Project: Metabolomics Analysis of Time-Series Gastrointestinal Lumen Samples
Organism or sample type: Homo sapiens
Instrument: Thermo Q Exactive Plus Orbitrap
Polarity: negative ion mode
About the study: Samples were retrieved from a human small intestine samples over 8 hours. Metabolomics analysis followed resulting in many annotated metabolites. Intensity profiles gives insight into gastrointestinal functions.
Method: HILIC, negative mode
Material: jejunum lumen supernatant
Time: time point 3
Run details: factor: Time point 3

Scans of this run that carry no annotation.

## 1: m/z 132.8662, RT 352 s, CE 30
132.866 / 100

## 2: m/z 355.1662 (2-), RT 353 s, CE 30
59.012 / 12; 71.012 / 11; 85.028 / 37; 95.012 / 10; 99.007 / 9; 107.854 / 7; 113.023 / 61; 146.697 / 8; 198.396 / 39; 267.151 / 100; 304.209 / 8; 355.167 / 12; 535.309 / 99; 536.311 / 7

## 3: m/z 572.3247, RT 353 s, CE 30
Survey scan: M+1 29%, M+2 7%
62.947 / 1; 124.006 / 3; 152.001 / 2; 189.096 / 1; 281.018 / 1; 498.099 / 1; 572.324 / 100

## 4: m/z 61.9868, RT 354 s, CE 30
61.987 / 100

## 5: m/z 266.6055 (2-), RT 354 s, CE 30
68.884 / 1; 72.704 / 1; 79.956 / 2; 96.958 / 8; 98.996 / 1; 106.940 / 1; 156.944 / 1; 166.609 / 1; 189.793 / 1; 200.106 / 1; 218.745 / 1; 248.340 / 1; 266.605 / 100; 436.251 / 4

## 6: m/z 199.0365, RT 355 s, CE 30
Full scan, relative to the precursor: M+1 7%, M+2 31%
53.691 / 81; 65.316 / 71; 70.985 / 88; 84.410 / 82; 106.445 / 82; 116.897 / 75; 145.711 / 100; 156.543 / 90

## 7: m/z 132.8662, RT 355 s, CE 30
92.929 / 1; 132.866 / 100

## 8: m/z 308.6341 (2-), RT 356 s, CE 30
91.702 / 1; 96.958 / 3; 98.780 / 1; 104.524 / 1; 107.367 / 1; 204.951 / 1; 225.931 / 1; 259.654 / 1; 308.634 / 100; 392.645 / 2

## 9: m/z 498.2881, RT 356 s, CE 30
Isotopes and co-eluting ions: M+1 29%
318.302 / 1; 468.417 / 1; 498.288 / 100

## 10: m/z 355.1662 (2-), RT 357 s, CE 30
59.012 / 16; 71.012 / 8; 75.007 / 6; 85.028 / 27; 95.012 / 7; 99.007 / 11; 103.002 / 6; 113.023 / 48; 175.024 / 8; 267.150 / 100; 267.652 / 9; 355.165 / 9; 535.308 / 81; 536.312 / 10

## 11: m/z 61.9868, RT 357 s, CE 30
61.987 / 100

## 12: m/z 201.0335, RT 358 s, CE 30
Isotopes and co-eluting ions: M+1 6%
64.948 / 24; 90.914 / 24; 115.013 / 100; 179.908 / 25

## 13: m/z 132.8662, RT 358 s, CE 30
127.837 / 1; 132.866 / 100

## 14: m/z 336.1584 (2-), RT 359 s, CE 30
57.986 / 2; 70.167 / 2; 75.007 / 17; 85.028 / 8; 96.958 / 25; 112.015 / 3; 113.023 / 4; 222.696 / 2; 311.134 / 2; 314.687 / 2; 336.158 / 100; 395.192 / 3; 479.283 / 4; 497.291 / 13

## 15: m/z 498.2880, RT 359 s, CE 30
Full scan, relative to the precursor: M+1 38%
64.925 / 1; 116.070 / 3; 228.170 / 6; 230.826 / 1; 243.190 / 1; 304.209 / 2; 498.285 / 100

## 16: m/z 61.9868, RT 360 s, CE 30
61.987 / 100

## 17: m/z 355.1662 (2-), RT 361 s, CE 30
57.033 / 5; 59.012 / 16; 71.012 / 15; 75.007 / 6; 85.028 / 22; 95.012 / 8; 99.007 / 8; 113.023 / 43; 175.023 / 6; 232.787 / 5; 267.150 / 91; 267.454 / 5; 535.307 / 100; 536.313 / 7

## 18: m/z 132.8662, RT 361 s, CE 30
132.866 / 100

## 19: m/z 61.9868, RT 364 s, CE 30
61.987 / 100

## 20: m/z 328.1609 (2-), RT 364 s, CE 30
71.012 / 3; 75.007 / 33; 85.028 / 16; 95.012 / 3; 96.958 / 33; 113.023 / 9; 141.893 / 3; 239.901 / 2; 328.161 / 100; 385.369 / 3; 385.595 / 3; 481.298 / 33; 581.306 / 10; 586.342 / 3

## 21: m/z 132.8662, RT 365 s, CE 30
132.866 / 100

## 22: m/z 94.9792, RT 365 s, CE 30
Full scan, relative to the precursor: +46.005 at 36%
76.968 / 8; 79.956 / 72; 94.979 / 100

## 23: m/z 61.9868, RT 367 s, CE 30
61.987 / 100

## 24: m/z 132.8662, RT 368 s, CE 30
51.070 / 1; 123.863 / 1; 132.866 / 100

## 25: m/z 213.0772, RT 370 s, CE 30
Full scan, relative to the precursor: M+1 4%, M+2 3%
50.988 / 1; 63.961 / 5; 64.969 / 12; 93.052 / 1; 126.054 / 1; 136.042 / 1; 142.003 / 2; 147.099 / 4; 149.115 / 10; 157.015 / 1; 177.902 / 5; 197.969 / 5; 197.990 / 2; 213.077 / 100

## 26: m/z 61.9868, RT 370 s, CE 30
61.987 / 100

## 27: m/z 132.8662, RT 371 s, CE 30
60.631 / 1; 82.257 / 1; 87.206 / 1; 87.579 / 1; 97.914 / 1; 132.866 / 100

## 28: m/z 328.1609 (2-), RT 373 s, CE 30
57.033 / 3; 59.012 / 3; 71.012 / 9; 75.007 / 38; 85.028 / 21; 113.023 / 10; 201.105 / 4; 319.157 / 3; 328.161 / 100; 463.290 / 19; 481.298 / 37; 482.299 / 3; 581.315 / 11; 584.828 / 3

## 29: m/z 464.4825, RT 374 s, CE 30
74.023 / 100; 116.072 / 3; 402.300 / 9

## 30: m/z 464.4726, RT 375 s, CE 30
74.023 / 100; 402.300 / 9

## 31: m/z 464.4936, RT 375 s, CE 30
74.023 / 100; 116.071 / 3; 402.299 / 9

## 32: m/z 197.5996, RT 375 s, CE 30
55.209 / 77; 59.454 / 85; 79.841 / 95; 81.193 / 91; 139.095 / 100

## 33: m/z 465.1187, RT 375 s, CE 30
74.023 / 100; 75.026 / 9; 403.303 / 10

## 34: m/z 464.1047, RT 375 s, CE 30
74.023 / 100; 116.071 / 3; 402.299 / 10

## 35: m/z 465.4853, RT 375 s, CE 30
74.023 / 100; 75.026 / 9; 403.303 / 10

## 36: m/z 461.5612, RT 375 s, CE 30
76.060 / 64; 117.071 / 66; 331.986 / 100; 383.187 / 82

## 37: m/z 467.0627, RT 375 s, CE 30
51.922 / 11; 51.925 / 5; 74.023 / 100; 75.020 / 4; 75.026 / 19; 76.027 / 18; 403.297 / 5; 405.310 / 9

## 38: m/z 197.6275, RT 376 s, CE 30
126.633 / 100

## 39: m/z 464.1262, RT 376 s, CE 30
74.023 / 100; 116.072 / 3; 402.300 / 10

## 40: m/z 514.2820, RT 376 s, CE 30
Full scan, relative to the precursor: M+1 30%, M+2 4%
514.102 / 1; 514.138 / 1; 514.282 / 100; 514.426 / 1; 514.466 / 1

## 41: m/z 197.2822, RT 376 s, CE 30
148.121 / 100

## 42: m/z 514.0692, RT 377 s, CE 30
514.100 / 1; 514.138 / 1; 514.282 / 100; 514.425 / 1; 514.464 / 1; 514.516 / 1

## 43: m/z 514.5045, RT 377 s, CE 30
57.142 / 100; 57.145 / 32; 128.567 / 30

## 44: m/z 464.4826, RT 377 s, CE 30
74.023 / 100; 116.072 / 4; 402.301 / 9

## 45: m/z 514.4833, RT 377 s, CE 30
514.139 / 1; 514.282 / 100; 514.427 / 1; 514.466 / 1

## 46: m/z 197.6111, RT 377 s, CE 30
125.510 / 100; 133.892 / 88

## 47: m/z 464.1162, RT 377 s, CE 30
74.023 / 100; 116.072 / 4; 402.300 / 11

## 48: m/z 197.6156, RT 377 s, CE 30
52.088 / 92; 52.471 / 96; 58.861 / 96; 63.352 / 91; 63.593 / 94; 69.285 / 91; 80.277 / 100

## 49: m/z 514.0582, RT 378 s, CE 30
514.100 / 1; 514.138 / 1; 514.282 / 100; 514.517 / 1

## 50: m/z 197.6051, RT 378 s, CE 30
56.550 / 99; 58.798 / 100

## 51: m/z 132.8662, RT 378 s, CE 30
52.971 / 2; 57.656 / 2; 62.507 / 2; 62.511 / 3; 84.364 / 2; 124.817 / 2; 132.866 / 100

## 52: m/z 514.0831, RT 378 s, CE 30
57.142 / 100; 57.145 / 31; 128.566 / 38

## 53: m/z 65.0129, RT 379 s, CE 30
64.005 / 2; 65.013 / 100

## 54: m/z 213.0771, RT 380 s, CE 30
63.961 / 4; 64.969 / 12; 73.068 / 1; 141.000 / 1; 147.100 / 5; 149.115 / 12; 177.902 / 5; 213.077 / 100

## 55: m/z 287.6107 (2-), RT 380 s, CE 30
79.956 / 1; 88.390 / 1; 96.958 / 32; 102.844 / 1; 119.396 / 1; 128.501 / 1; 149.593 / 1; 247.858 / 2; 287.610 / 100; 302.004 / 2; 478.262 / 15

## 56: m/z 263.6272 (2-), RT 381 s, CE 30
74.023 / 66; 96.959 / 15; 263.627 / 100; 453.230 / 34; 454.236 / 5

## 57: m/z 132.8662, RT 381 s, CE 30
52.833 / 1; 56.880 / 1; 114.042 / 1; 132.866 / 100

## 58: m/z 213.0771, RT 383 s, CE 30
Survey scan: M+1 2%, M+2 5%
55.965 / 1; 63.961 / 4; 64.969 / 12; 142.004 / 1; 147.099 / 4; 149.115 / 9; 157.013 / 1; 177.902 / 5; 197.989 / 1; 213.077 / 100

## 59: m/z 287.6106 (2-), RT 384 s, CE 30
96.958 / 39; 287.611 / 100; 478.262 / 19

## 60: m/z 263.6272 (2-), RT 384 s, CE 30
66.786 / 4; 74.023 / 80; 75.356 / 3; 96.959 / 16; 104.289 / 4; 174.982 / 4; 195.679 / 3; 200.169 / 9; 255.067 / 4; 263.627 / 100; 453.231 / 38; 454.236 / 4; 477.961 / 4

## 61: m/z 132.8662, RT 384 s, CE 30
52.801 / 1; 58.050 / 1; 107.516 / 1; 132.866 / 100

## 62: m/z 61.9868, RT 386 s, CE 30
61.987 / 100

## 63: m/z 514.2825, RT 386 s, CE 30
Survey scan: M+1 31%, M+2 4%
57.142 / 3; 57.145 / 1; 156.016 / 1; 470.293 / 1; 514.282 / 100

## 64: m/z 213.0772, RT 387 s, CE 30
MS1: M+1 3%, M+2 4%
63.961 / 4; 64.969 / 14; 92.049 / 1; 93.052 / 1; 142.004 / 2; 145.854 / 1; 147.099 / 5; 149.115 / 9; 177.902 / 11; 197.990 / 1; 213.077 / 100

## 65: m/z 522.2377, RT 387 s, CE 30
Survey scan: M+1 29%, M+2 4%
58.026 / 2; 74.023 / 2; 129.102 / 5; 148.042 / 16; 160.075 / 3; 186.055 / 9; 186.123 / 51; 199.086 / 2; 205.064 / 10; 243.112 / 7; 291.116 / 21; 352.133 / 2; 464.300 / 6; 522.238 / 100

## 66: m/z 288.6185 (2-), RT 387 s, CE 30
72.153 / 1; 96.958 / 12; 199.664 / 1; 288.618 / 100; 480.277 / 5; 481.279 / 1

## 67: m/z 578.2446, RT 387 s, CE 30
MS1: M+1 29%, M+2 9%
498.288 / 100

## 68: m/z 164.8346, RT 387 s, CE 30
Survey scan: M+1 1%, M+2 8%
50.869 / 1; 53.167 / 1; 58.819 / 1; 68.377 / 1; 77.173 / 1; 106.216 / 1; 115.194 / 1; 121.028 / 14; 135.565 / 1; 152.461 / 1; 164.835 / 100

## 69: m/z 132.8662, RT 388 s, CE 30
50.224 / 1; 132.866 / 100

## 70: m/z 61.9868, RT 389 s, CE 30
61.987 / 100

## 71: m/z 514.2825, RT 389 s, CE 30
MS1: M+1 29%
84.879 / 1; 133.126 / 1; 210.208 / 1; 285.332 / 1; 304.210 / 1; 402.102 / 1; 436.733 / 1; 514.282 / 100

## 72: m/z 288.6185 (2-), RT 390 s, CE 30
54.275 / 2; 56.157 / 1; 80.641 / 1; 85.808 / 1; 96.066 / 1; 96.958 / 16; 113.600 / 2; 131.382 / 1; 158.907 / 2; 176.519 / 1; 179.710 / 1; 199.653 / 3; 288.618 / 100; 480.275 / 9

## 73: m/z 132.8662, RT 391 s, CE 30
70.888 / 1; 132.866 / 100

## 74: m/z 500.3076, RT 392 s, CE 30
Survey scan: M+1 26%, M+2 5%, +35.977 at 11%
129.102 / 8; 130.086 / 39; 185.165 / 4; 186.123 / 43; 229.155 / 10; 242.186 / 17; 243.145 / 4; 281.197 / 5; 286.176 / 4; 412.292 / 4; 456.281 / 100; 500.308 / 35

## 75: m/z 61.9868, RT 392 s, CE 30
61.987 / 100

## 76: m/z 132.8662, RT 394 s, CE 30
57.772 / 1; 71.817 / 1; 71.822 / 1; 78.206 / 1; 132.866 / 100

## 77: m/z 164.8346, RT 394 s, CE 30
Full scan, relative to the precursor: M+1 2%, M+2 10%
58.369 / 2; 60.132 / 2; 65.736 / 1; 66.189 / 2; 71.536 / 2; 76.110 / 2; 121.028 / 27; 164.835 / 100

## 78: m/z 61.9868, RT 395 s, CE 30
61.987 / 100

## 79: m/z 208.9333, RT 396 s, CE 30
62.681 / 95; 71.082 / 100; 77.850 / 77; 83.909 / 89; 93.368 / 98; 143.052 / 93; 156.472 / 97

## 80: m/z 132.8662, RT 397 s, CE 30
51.901 / 1; 63.184 / 1; 69.456 / 1; 78.905 / 1; 132.866 / 100

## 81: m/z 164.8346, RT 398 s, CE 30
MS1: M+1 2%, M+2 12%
54.041 / 2; 58.985 / 2; 121.028 / 21; 164.835 / 100

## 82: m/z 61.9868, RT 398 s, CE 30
61.987 / 100

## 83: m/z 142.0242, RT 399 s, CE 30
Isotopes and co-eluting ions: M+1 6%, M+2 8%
50.353 / 100; 63.291 / 98

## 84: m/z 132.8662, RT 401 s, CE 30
53.409 / 1; 63.524 / 1; 74.357 / 1; 89.145 / 1; 97.196 / 1; 102.876 / 1; 132.866 / 100

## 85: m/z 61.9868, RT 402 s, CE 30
61.987 / 100

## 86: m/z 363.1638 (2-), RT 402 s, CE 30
59.012 / 5; 71.012 / 6; 85.028 / 16; 91.766 / 4; 95.012 / 5; 113.023 / 38; 173.441 / 4; 202.928 / 5; 237.192 / 5; 275.148 / 100; 275.649 / 7; 533.288 / 6; 551.304 / 49; 552.308 / 5

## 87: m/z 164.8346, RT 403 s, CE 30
54.485 / 2; 77.531 / 2; 121.028 / 20; 164.835 / 100

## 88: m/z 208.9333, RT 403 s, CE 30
54.719 / 89; 56.086 / 83; 63.202 / 80; 148.114 / 100

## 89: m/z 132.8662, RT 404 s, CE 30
55.258 / 1; 67.075 / 1; 128.423 / 1; 128.836 / 1; 132.866 / 100

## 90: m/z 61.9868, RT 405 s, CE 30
61.987 / 100

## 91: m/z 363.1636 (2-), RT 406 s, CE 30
59.012 / 10; 71.013 / 4; 85.028 / 20; 95.012 / 4; 99.007 / 4; 113.023 / 37; 175.024 / 4; 201.537 / 4; 202.929 / 4; 275.148 / 100; 275.648 / 6; 335.069 / 4; 551.303 / 61; 552.306 / 3
